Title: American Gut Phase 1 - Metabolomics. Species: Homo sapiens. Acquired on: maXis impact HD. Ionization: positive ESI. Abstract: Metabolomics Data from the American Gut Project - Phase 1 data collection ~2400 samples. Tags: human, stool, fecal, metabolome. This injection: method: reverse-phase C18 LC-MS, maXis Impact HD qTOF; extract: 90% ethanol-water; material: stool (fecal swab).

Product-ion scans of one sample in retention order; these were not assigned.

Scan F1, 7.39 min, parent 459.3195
457.3429 0.35
457.3072 0.06
284.2638 0.22
283.2629 1.00
239.2305 0.06
221.1351 0.06
199.1268 0.04
197.1057 0.04
188.1074 0.04
186.1169 0.04
179.1274 0.05
177.1107 0.08
133.0811 0.04
113.1238 0.04
89.0563 0.20
87.0433 0.03
85.0996 0.07
81.0696 0.08

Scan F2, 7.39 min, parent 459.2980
459.2932 1.00
457.3523 0.24
396.2683 0.03
307.2401 0.02
285.2672 0.05
284.2691 0.12
283.2618 0.85
261.1565 0.02
239.2382 0.03
221.1466 0.03
207.1711 0.02
177.1066 0.07
141.1191 0.03
133.0837 0.21
131.0670 0.04
90.0609 0.05
89.0581 0.11
80.0560 0.03

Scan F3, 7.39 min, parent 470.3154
467.3056 0.08
435.2903 0.06
415.3510 0.10
329.7001 0.08
322.3083 0.18
311.2806 0.06
284.2716 0.11
284.1955 0.07
283.2605 1.00
282.3427 0.07
265.1685 0.08
262.2473 0.06
239.2329 0.09
215.1614 0.09
177.1082 0.16
149.1413 0.06
133.0827 0.21
89.0578 0.13

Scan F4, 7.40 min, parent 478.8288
424.5211 0.04
395.2908 0.03
377.2256 0.04
351.2440 0.08
285.2637 0.04
284.2665 0.15
283.2614 1.00
255.2354 0.04
221.1386 0.05
199.1658 0.05
188.1046 0.04
177.1080 0.04
159.1008 0.04
133.0847 0.12
110.0723 0.03
98.9829 0.05
90.0565 0.04
89.0579 0.13

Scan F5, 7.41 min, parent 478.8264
476.3499 0.09
471.3118 0.08
444.3901 0.08
377.2106 0.16
309.2717 0.08
284.2681 0.29
283.2587 1.00
255.2279 0.11
240.2478 0.13
239.2277 0.08
236.2328 0.08
232.1299 0.10
177.1101 0.22
162.1171 0.10
133.0858 0.12
97.1007 0.08
89.0584 0.29
85.0977 0.07

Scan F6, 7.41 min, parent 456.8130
453.3312 0.09
284.2672 0.30
283.2609 1.00
276.2210 0.09
265.1608 0.11
246.2018 0.18
245.2202 0.11
229.1905 0.09
221.1520 0.08
178.1077 0.08
177.1075 0.11
176.1085 0.11
161.1327 0.09
140.1402 0.08
133.0869 0.56
119.0832 0.12
111.0789 0.12
89.0554 0.12

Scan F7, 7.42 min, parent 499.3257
499.3223 1.00
497.3339 0.05
479.3916 0.06
439.7620 0.06
426.0429 0.07
363.2315 0.06
351.2452 0.05
321.2722 0.10
284.2710 0.05
284.2261 0.06
283.2602 0.36
280.1714 0.06
253.9498 0.06
199.1691 0.06
191.1802 0.06
152.0765 0.08
146.0969 0.06
133.0818 0.06

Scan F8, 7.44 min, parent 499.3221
499.3226 1.00
497.3408 0.11
497.2847 0.09
496.4265 0.06
496.3069 0.08
395.8503 0.06
381.2841 0.07
376.2609 0.05
321.2797 0.08
284.2736 0.05
283.2617 0.11
261.2556 0.06
221.0492 0.05
175.1484 0.07
175.0927 0.06
151.1447 0.09
135.1130 0.05
133.0809 0.05

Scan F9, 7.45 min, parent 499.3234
499.3242 1.00
497.4485 0.04
497.3410 0.11
496.3671 0.08
496.3142 0.07
457.2896 0.04
321.2830 0.11
261.2552 0.07
257.2414 0.05
209.2149 0.05
191.1705 0.05
188.1049 0.05
133.0846 0.11
108.0849 0.05
95.0833 0.05
93.0719 0.05
87.0426 0.09
83.0850 0.06

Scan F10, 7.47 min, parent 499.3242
499.3210 1.00
497.3436 0.09
497.2872 0.08
496.3184 0.12
494.3423 0.07
457.3273 0.08
316.9989 0.09
230.1585 0.06
224.1051 0.09
216.1517 0.07
213.0049 0.08
168.1045 0.06
155.0924 0.08
152.0767 0.06
149.1308 0.06
123.1203 0.09
114.8935 0.08
95.0809 0.07

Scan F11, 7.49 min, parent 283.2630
283.2599 1.00
242.2885 0.03
231.8875 0.03
163.1509 0.05
154.0788 0.04
127.1118 0.03
88.0732 0.04
86.0601 0.04
85.0262 0.04

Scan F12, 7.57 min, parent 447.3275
445.3554 0.02
445.2438 0.13
399.3329 0.03
399.2348 0.03
387.1943 0.04
309.3106 0.04
302.2867 0.02
296.2627 0.03
285.2688 0.02
284.2638 0.13
283.3255 0.04
283.2634 1.00
265.2505 0.03
182.0480 0.04
177.1073 0.06
163.1391 0.03
163.0911 0.02

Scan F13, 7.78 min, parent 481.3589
440.3018 0.50
421.4305 0.33
255.2312 0.63
211.1670 0.43
199.0810 0.35
180.1117 0.41
175.0652 1.00
171.0031 0.35
149.1309 0.67
120.9382 0.41

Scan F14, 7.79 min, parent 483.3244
483.3260 0.16
481.3514 1.00

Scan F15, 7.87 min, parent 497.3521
495.5678 0.36
494.8130 0.37
494.5635 0.53
494.3143 1.00
457.3372 0.36
441.3686 0.28
435.1745 0.30
383.3343 0.32
353.2090 0.29
312.3003 0.31
312.2821 0.26
311.2904 0.86
228.2001 0.46
171.1414 0.51
113.1342 0.30
98.9809 0.28
83.0836 0.32
81.0286 0.28

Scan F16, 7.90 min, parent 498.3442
498.3466 0.14
496.3867 0.05
496.3284 0.10
495.8231 0.16
495.3322 0.18
371.7129 0.05
312.2965 0.36
311.2937 1.00
311.2643 0.10
235.1327 0.04
177.1117 0.25
133.0834 0.15
118.0749 0.05
98.9787 0.05
97.1054 0.05
91.0757 0.06
87.0414 0.05
83.0808 0.05

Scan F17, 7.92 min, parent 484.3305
481.3025 0.10
465.2682 0.11
312.2982 0.64
311.2939 1.00
285.1839 0.09
267.2739 0.12
254.1487 0.11
221.1351 0.11
188.0938 0.11
181.1577 0.11
179.1859 0.12
175.0955 0.16
155.0970 0.14
133.0832 0.15
123.1170 0.10
116.1093 0.09
109.0974 0.12
87.0413 0.10

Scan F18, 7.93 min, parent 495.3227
495.3229 1.00
355.3244 0.03
315.1117 0.02
313.3086 0.02
312.3005 0.17
311.2925 0.55
298.2772 0.03
267.2726 0.04
199.1264 0.04
188.1030 0.04
177.1112 0.08
175.0988 0.03
161.0741 0.02
155.0921 0.02
133.1064 0.02
133.0848 0.14
89.0583 0.13
80.0462 0.02

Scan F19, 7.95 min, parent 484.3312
481.3502 0.23
424.2461 0.04
423.2066 0.05
377.2218 0.05
371.2280 0.05
312.2940 0.24
311.2928 1.00
310.2043 0.06
309.1888 0.05
267.2641 0.08
265.1734 0.05
221.1420 0.06
177.1093 0.08
166.0596 0.06
133.0830 0.07
127.0469 0.06
89.0600 0.11
80.0507 0.04

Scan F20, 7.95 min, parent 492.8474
492.8463 0.06
449.3055 0.08
355.3112 0.07
313.2908 0.07
312.3013 0.18
311.2943 1.00
283.1781 0.09
267.2793 0.06
267.2510 0.09
265.2491 0.06
254.1423 0.12
227.1858 0.06
201.1697 0.06
177.1068 0.12
133.0835 0.07
115.1121 0.06
113.0581 0.06
89.0577 0.12

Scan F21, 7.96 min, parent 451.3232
449.3556 0.06
448.2640 0.05
353.2146 0.05
333.1863 0.09
311.2930 1.00
309.1745 0.04
267.2650 0.13
239.1514 0.06
199.1564 0.07
177.1118 0.07
171.1381 0.08
170.1060 0.05
139.1087 0.08
133.0945 0.06
131.0702 0.06
114.0612 0.09
95.0728 0.07

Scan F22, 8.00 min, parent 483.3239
481.4596 0.28
481.3434 1.00
481.2634 0.36
464.3978 0.33
463.4069 0.53
449.2706 0.28
317.1477 0.29
313.2698 0.28
312.2969 0.37
311.2953 0.38
221.1324 0.30
217.0231 0.30
208.9613 0.30
188.1018 0.71
184.0791 0.36
119.0791 0.36
117.9058 0.40
98.9868 0.52

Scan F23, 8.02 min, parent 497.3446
497.3454 1.00
495.8294 0.02
495.3359 0.06
494.5742 0.07
494.3655 0.04
453.2822 0.02
439.3424 0.03
430.2797 0.02
323.3176 0.02
311.2725 0.02
265.1620 0.02
219.8673 0.02
197.1483 0.02
178.1194 0.02
175.1326 0.02
171.0080 0.02
138.1001 0.03
111.1152 0.02

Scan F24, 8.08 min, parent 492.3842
492.3910 0.04
490.4427 0.04
489.3237 0.04
476.2983 0.03
433.3301 0.03
312.2943 0.23
311.2926 1.00
269.2950 0.06
239.0752 0.04
212.0687 0.04
210.9239 0.04
209.1465 0.03
207.1090 0.03
187.0571 0.04
177.1079 0.04
154.9549 0.03
89.0589 0.05

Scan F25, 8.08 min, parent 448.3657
446.3089 0.04
446.2370 0.13
446.1323 0.06
445.2368 0.05
313.3013 0.09
312.2898 0.14
311.2948 1.00
311.2282 0.06
281.1377 0.05
277.2159 0.06
275.1987 0.04
227.1775 0.09
183.1704 0.07
107.0840 0.07
81.0687 0.08

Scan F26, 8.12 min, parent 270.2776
270.2756 1.00
253.1426 0.04
252.2694 0.07
230.8703 0.05
229.1569 0.04
197.1654 0.04
109.0973 0.07
91.0545 0.07

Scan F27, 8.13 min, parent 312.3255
312.3224 1.00
310.3140 0.04
270.2803 0.04
242.2956 0.04
237.1096 0.04
225.1619 0.06
189.1083 0.05
135.1158 0.05
113.1296 0.05
95.0870 0.06
95.0291 0.05
93.0638 0.06
88.0772 0.11
85.0970 0.04
75.0249 0.07

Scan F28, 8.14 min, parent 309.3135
309.3170 0.53
273.1874 0.26
272.8724 0.23
270.2783 1.00
200.8553 0.23
177.1614 0.25
137.1318 0.24
85.1043 0.30

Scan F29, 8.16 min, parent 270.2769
270.2755 1.00
244.1572 0.05
243.0651 0.06
227.1389 0.08
211.1654 0.10
121.1040 0.11
114.0470 0.11
107.0820 0.06
86.1024 0.06

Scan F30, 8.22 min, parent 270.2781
270.2744 1.00
252.2663 0.08
202.9298 0.03
156.0605 0.05
135.1160 0.04
111.1130 0.05
86.1042 0.04
84.0787 0.04
83.0829 0.08

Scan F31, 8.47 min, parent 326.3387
326.3422 0.20
324.3293 0.06
307.2779 0.04
286.2983 0.10
285.2954 0.26
284.2941 1.00
269.1195 0.04
263.8889 0.04
228.2423 0.07
208.2102 0.05
207.1921 0.03
186.2182 0.03
139.1093 0.03
111.1166 0.05

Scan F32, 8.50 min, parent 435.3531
433.3014 0.16
317.2480 0.03
285.1723 0.02
281.0949 0.03
228.9994 0.02
213.0030 0.07
210.9879 0.02
197.0124 0.05
164.9851 0.02
158.9365 0.02
131.0491 0.02
116.9918 0.12
98.9819 1.00

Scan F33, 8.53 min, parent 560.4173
558.4415 0.37
557.4378 1.00
555.4742 0.05
525.2792 0.07
310.3213 0.05
293.2263 0.05
291.2198 0.11
290.2276 0.05
233.1754 0.13
176.1312 0.08
175.1306 0.13
173.1544 0.23
118.0940 0.14
117.0915 0.19
115.1096 0.19
87.0397 0.09
86.0583 0.09
81.0372 0.05

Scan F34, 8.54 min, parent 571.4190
571.4161 0.18
569.4012 1.00
568.5580 0.05
568.4037 0.05
331.2142 0.05
301.2139 0.06
284.8179 0.05
251.1856 0.07
233.1712 0.09
215.1221 0.05
214.1582 0.05
202.1372 0.05
185.1339 0.11
173.1486 0.23
117.0886 0.10
116.1128 0.07
115.1096 0.15
81.0285 0.14

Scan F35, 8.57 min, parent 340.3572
340.3542 1.00
338.3377 0.22
321.3176 0.10
304.3043 0.04
278.1131 0.04
270.0440 0.04
268.2562 0.04
254.2882 0.05
240.2276 0.04
219.1174 0.04
167.1388 0.04
152.1460 0.05
147.1165 0.04
137.1301 0.03
128.1067 0.08
125.1281 0.04
114.0905 0.06
97.0998 0.04

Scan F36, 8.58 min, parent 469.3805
467.8389 0.19
467.5417 0.82
467.3413 1.00
467.2635 0.20
466.5330 0.82
466.3756 0.15
454.0173 0.22
445.4763 0.41
434.2840 0.27
349.3487 0.19
267.1474 0.17
252.8711 0.15
247.2171 0.15
178.1140 0.25
162.9083 0.19
121.0907 0.23
95.0836 0.28
91.0605 0.19

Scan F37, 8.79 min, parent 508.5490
508.5458 1.00
506.9531 0.02
504.7336 0.02
486.3192 0.03
384.7377 0.03
358.8281 0.04
340.2245 0.03
312.3322 0.02
285.2976 0.02
284.2954 0.12
264.2777 0.02
256.2641 0.10
247.1668 0.02
227.1972 0.04
180.1695 0.03
140.9594 0.03
138.0504 0.03
85.0641 0.02

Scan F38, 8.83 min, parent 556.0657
554.4183 0.22
553.4046 1.00
545.3715 0.08
533.3622 0.10
469.3106 0.10
441.4367 0.08
300.0603 0.09
275.1982 0.08
221.1340 0.08
215.1443 0.15
198.0907 0.09
175.1297 0.31
157.1000 0.08
118.0989 0.08
117.0857 0.14
111.1134 0.16
89.0609 0.10
81.0291 0.20

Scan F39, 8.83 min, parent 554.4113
551.3760 0.22
530.8406 0.21
520.3262 0.18
389.2491 0.19
384.7335 0.20
314.2894 0.17
299.3246 0.20
296.2654 0.20
290.8293 0.18
233.1760 1.00
199.0233 0.26
185.1125 0.24
175.1288 0.21
124.0851 0.25
117.0886 0.17
87.0428 0.69
81.0729 0.20
81.0311 0.37

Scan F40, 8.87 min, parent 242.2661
225.1460 0.24
220.8610 0.26
198.2184 0.23
85.1003 1.00

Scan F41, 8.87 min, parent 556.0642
554.4245 0.10
553.4074 0.13
553.3587 0.13
448.3170 0.10
429.2743 0.13
350.2587 0.10
332.2305 0.10
273.1962 0.13
255.1620 0.10
215.1453 0.48
204.1516 0.17
186.1254 0.11
157.0990 0.17
146.0798 0.10
117.0908 1.00
115.0733 0.10
107.0718 0.10
81.0291 0.25

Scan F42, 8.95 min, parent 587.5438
587.5460 1.00
585.4651 0.12
584.9421 0.12
584.4543 0.12
579.1445 0.12
558.0203 0.40
553.4384 0.10
531.2380 0.09
477.0030 0.09
475.9946 0.16
422.2564 0.15
413.9815 0.11
337.2538 0.11
273.1735 0.13
243.9377 0.08
186.1284 0.11
117.0859 0.15
87.0377 0.09

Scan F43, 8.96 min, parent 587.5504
587.5536 1.00
586.0429 0.21
559.0171 0.10
558.0143 0.23
431.2570 0.07
418.3031 0.09
356.2169 0.09
321.8700 0.07
268.2646 0.08
227.1984 0.11
226.1676 0.10
178.1081 0.09
175.1210 0.08
149.9476 0.09
142.0922 0.08
134.0676 0.10
117.0882 0.08
87.0425 0.16

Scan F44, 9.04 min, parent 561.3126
559.3755 0.19
559.1516 0.02
558.7435 0.02
515.3233 0.06
328.3365 0.02
327.3364 0.12
313.2052 0.02
311.3089 0.05
310.3092 0.94
309.3260 0.20
308.2940 0.02
299.3048 0.12
282.2778 1.00
281.2909 0.17
228.1712 0.02
124.0830 0.07
87.0424 0.05
78.0092 0.02

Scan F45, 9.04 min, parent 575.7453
573.3766 0.24
349.2640 0.16
311.3043 0.12
302.2240 0.14
282.2767 0.13
273.1841 0.15
244.1584 0.15
233.1653 0.27
215.1435 0.24
215.1149 0.15
186.1234 0.36
175.1315 1.00
118.0940 0.16
117.0906 0.61
115.0717 0.15
99.0765 0.13
81.0671 0.12
81.0294 0.23

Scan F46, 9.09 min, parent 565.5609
565.5660 1.00
328.3401 0.06
327.3378 0.12
312.3137 0.02
311.3120 0.18
310.3101 0.63
309.3263 0.11
300.3076 0.05
299.3045 0.17
284.2868 0.02
283.2803 0.15
282.2777 0.72
281.2937 0.12
233.1719 0.02
117.0887 0.03
115.0738 0.02

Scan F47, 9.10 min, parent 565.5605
565.5667 1.00
328.3382 0.04
327.3353 0.14
312.3148 0.03
311.3119 0.15
310.3093 0.65
309.3276 0.11
300.3070 0.04
299.3054 0.12
283.2818 0.13
282.2785 0.69
281.2951 0.10
146.1154 0.02
137.1039 0.02
117.0896 0.04

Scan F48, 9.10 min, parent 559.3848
559.3834 1.00
557.3602 0.26
515.3197 0.22
448.2792 0.17
447.2578 0.17
399.2376 0.14
342.7704 0.15
310.3077 0.17
268.1695 0.10
261.0692 0.09
203.1267 0.10
175.1330 0.11
147.0820 0.11
132.1049 0.14
124.1189 0.10
124.0832 0.18
98.9798 0.09
97.0995 0.10

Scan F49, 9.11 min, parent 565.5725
565.5671 1.00
563.3768 0.02
562.3272 0.02
547.5624 0.02
328.3419 0.04
327.3341 0.10
312.3098 0.02
311.3119 0.14
310.3086 0.64
309.3250 0.15
300.3085 0.05
299.3049 0.15
284.2887 0.02
283.2808 0.14
282.2771 0.60
281.2924 0.13
175.1326 0.04
117.0888 0.05

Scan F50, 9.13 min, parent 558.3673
558.3654 0.35
556.4557 0.20
556.4191 0.26
556.3681 0.24
555.4168 0.12
540.3157 0.15
515.3167 0.16
391.2027 0.13
261.1650 0.12
256.2364 0.12
255.2336 0.21
233.1826 0.12
227.1882 0.12
226.1116 0.13
203.1297 0.15
202.1590 0.15
124.0836 1.00
115.0734 0.14

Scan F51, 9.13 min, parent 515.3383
513.5222 0.38
513.4221 0.38
513.3801 0.76
512.5187 0.74
512.3280 0.38
506.9185 0.52
419.2539 0.56
414.2891 0.42
257.2632 0.94
257.1127 0.36
256.2507 0.36
255.2305 0.52
208.8982 0.36
176.9664 1.00
159.1456 0.70
158.1284 0.42
102.0874 0.72
87.0439 0.52

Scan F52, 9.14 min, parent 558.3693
558.3734 0.72
556.3986 0.26
556.3629 0.26
555.3420 0.16
543.3708 0.18
515.3204 0.52
509.4038 0.16
457.2769 0.15
331.3455 0.16
309.1956 0.17
285.0094 0.18
282.2762 0.29
203.1375 0.20
190.9016 0.22
175.1299 0.20
124.0843 1.00
98.9835 0.15
87.0444 0.15

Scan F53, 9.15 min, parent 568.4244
566.5714 0.38
565.5667 1.00
328.3421 0.07
327.3347 0.14
312.3185 0.03
311.3146 0.25
310.3095 0.92
309.3217 0.09
300.3059 0.06
299.3051 0.14
284.2872 0.03
283.2812 0.23
282.2780 0.73
281.2919 0.17
175.1293 0.05
117.0915 0.03
108.0870 0.04

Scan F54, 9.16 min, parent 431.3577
429.2788 0.24
414.2962 0.03
413.3444 0.04
403.0955 0.03
395.3578 0.04
358.1273 0.04
349.2512 0.04
273.2586 0.04
267.1539 0.03
249.0816 0.04
168.0762 0.06
167.0672 0.08
165.0922 0.03
161.1286 0.03
116.9916 0.08
98.9820 1.00

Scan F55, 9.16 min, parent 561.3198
561.3229 0.35
559.4932 0.08
559.3773 0.31
558.8804 0.05
515.3187 0.08
327.3319 0.21
311.3149 0.04
311.2762 0.04
310.3113 1.00
310.2714 0.05
309.3259 0.08
299.3005 0.18
282.2765 0.76
281.9045 0.04
281.2922 0.14
125.0896 0.04
124.0847 0.11
87.0422 0.07

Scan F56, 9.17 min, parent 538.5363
538.5382 0.38
536.6010 0.10
536.3613 0.08
509.8661 0.07
484.5829 0.09
369.3382 0.09
355.0671 0.15
310.3026 0.09
309.1013 0.08
299.3019 0.21
298.3347 0.07
282.2769 1.00
281.3167 0.09
250.1351 0.08
198.9093 0.12
161.8724 0.11
87.0413 0.19
75.8921 0.09

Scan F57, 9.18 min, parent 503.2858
503.2829 1.00
501.3544 0.16
501.3123 0.06
501.1767 0.08
500.5266 0.05
500.3642 0.07
499.4975 0.06
443.3308 0.06
399.2191 0.09
285.8145 0.09
255.1484 0.07
233.1838 0.12
222.8217 0.07
220.0388 0.09
199.1747 0.06
168.0635 0.06
162.9035 0.08
95.0771 0.06

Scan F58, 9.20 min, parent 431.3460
429.3141 0.17
429.2823 0.25
428.3024 0.05
359.0361 0.06
325.9823 0.06
231.1318 0.05
221.1088 0.07
217.1187 0.06
207.1018 0.05
193.0918 0.15
191.1039 0.05
189.0979 0.06
167.0683 0.09
165.0861 0.05
125.1308 0.09
116.9993 0.07
98.9823 1.00
98.0362 0.05

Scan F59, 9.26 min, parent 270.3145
270.3121 1.00
268.2661 0.06
241.0961 0.05
237.9442 0.05
131.0595 0.05
95.0859 0.05
85.1014 0.08

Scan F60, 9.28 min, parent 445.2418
445.2404 1.00
443.3293 0.30
430.0873 0.09
415.8022 0.09
406.3792 0.05
399.2288 0.12
361.0256 0.06
265.1599 0.07
215.1340 0.08
207.1750 0.08
205.0226 0.05
163.9962 0.05
109.0997 0.10
89.0583 0.06
84.0422 0.07

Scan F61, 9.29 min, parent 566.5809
563.3344 0.03
327.3336 0.19
312.3179 0.02
311.3129 0.22
310.3093 1.00
309.3276 0.23
299.3052 0.09
283.2798 0.17
282.2768 0.86
281.2914 0.15

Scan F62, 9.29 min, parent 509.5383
507.5194 0.96
507.3255 0.93
495.4113 0.39
453.7073 0.58
369.2561 0.49
355.3442 0.40
345.1488 0.39
341.3637 0.51
338.2489 0.60
321.2287 0.37
267.1703 0.46
256.2600 1.00
238.9453 0.58
227.1977 0.42
177.1177 0.42
171.1327 0.40
133.0820 0.40
85.0984 0.44

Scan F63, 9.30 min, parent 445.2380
445.2403 1.00
443.3290 0.54
443.2945 0.23
443.1406 0.07
417.3489 0.10
409.3246 0.07
399.2354 0.44
387.1967 0.08
359.0368 0.08
341.1859 0.07
281.8345 0.08
276.3430 0.09
233.1633 0.07
225.1088 0.06
200.1108 0.06
158.1156 0.07
98.9808 0.11

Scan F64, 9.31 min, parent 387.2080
385.2999 0.43
385.2571 1.00
385.2183 0.43
364.3206 0.38
342.1913 0.40
341.1943 0.62
338.3344 0.28
324.3209 0.28
255.2019 0.52
210.2026 0.35

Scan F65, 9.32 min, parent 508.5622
506.4725 0.18
506.2986 0.19
505.3066 0.43
505.2664 0.16
465.3800 0.21
436.2379 0.33
425.9897 0.19
425.2252 0.23
311.2964 0.21
284.2906 0.31
282.2882 0.17
257.2652 0.43
256.2628 1.00
254.2838 0.20
227.2003 0.21
221.0656 0.22
157.1156 0.26
130.1184 0.43

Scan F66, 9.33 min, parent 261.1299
261.1302 1.00
208.8839 0.07
204.7652 0.05
154.1331 0.08
135.0788 0.10
95.0841 0.08

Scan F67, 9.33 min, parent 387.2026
387.2004 1.00
385.3384 0.05
385.2507 0.35
385.2166 0.06
343.0941 0.05
341.1895 0.12
339.3361 0.05
322.3155 0.03
283.1415 0.08
243.1457 0.06
241.1127 0.09
215.0386 0.03
209.1943 0.04
190.8946 0.03
177.1133 0.04
167.0623 0.05
117.0875 0.06
81.0728 0.06

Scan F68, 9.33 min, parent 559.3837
559.3787 1.00
557.3806 0.12
556.4149 0.10
556.3879 0.08
556.3341 0.13
516.3373 0.08
457.2715 0.07
408.0762 0.09
393.2124 0.07
348.9335 0.07
310.3150 0.12
266.2912 0.13
206.1400 0.08
190.8909 0.07
182.9294 0.07
124.0854 0.39
117.0917 0.10
87.0422 0.25

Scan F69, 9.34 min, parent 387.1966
387.2008 1.00
385.2868 0.11
385.2627 0.15
342.1938 0.06
341.1882 0.09
284.1372 0.06
283.1392 0.06
226.0356 0.07
213.2070 0.07
153.1303 0.06
153.0026 0.06
149.0482 0.11
114.0901 0.06
111.0031 0.07

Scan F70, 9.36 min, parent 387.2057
385.3385 0.56
385.2938 0.64
385.2546 1.00
341.1924 0.30
330.1280 0.34
283.1357 0.26
257.2240 0.35
219.1305 0.27
168.1355 0.30
109.0605 0.49
79.0518 0.35

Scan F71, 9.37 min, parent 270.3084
207.2094 0.31
207.0653 0.45
183.0079 0.33
171.0744 0.36
156.0085 0.42
119.0829 0.55
116.0693 0.47
85.1076 1.00

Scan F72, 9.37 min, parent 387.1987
387.1966 1.00
385.3387 0.07
385.2990 0.03
385.2612 0.09
341.1980 0.13
340.9069 0.06
340.7818 0.03
340.3392 0.04
325.1777 0.03
283.1512 0.08
177.1096 0.04
97.0635 0.04

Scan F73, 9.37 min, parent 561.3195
561.3239 0.83
559.5104 0.07
559.3839 0.71
559.3239 0.06
515.3170 0.11
353.3191 0.07
353.2227 0.04
327.3383 0.13
310.3097 0.96
309.3207 0.12
299.3029 0.22
283.2832 0.05
282.2788 1.00
281.3017 0.06
155.9730 0.06
124.0857 0.07
98.9817 0.07
80.9447 0.05

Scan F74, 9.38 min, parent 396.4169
396.4218 1.00
377.2680 0.06
352.3197 0.08
295.1870 0.06
221.0564 0.06
195.1237 0.06
158.9620 0.06
127.1427 0.08
101.0956 0.11
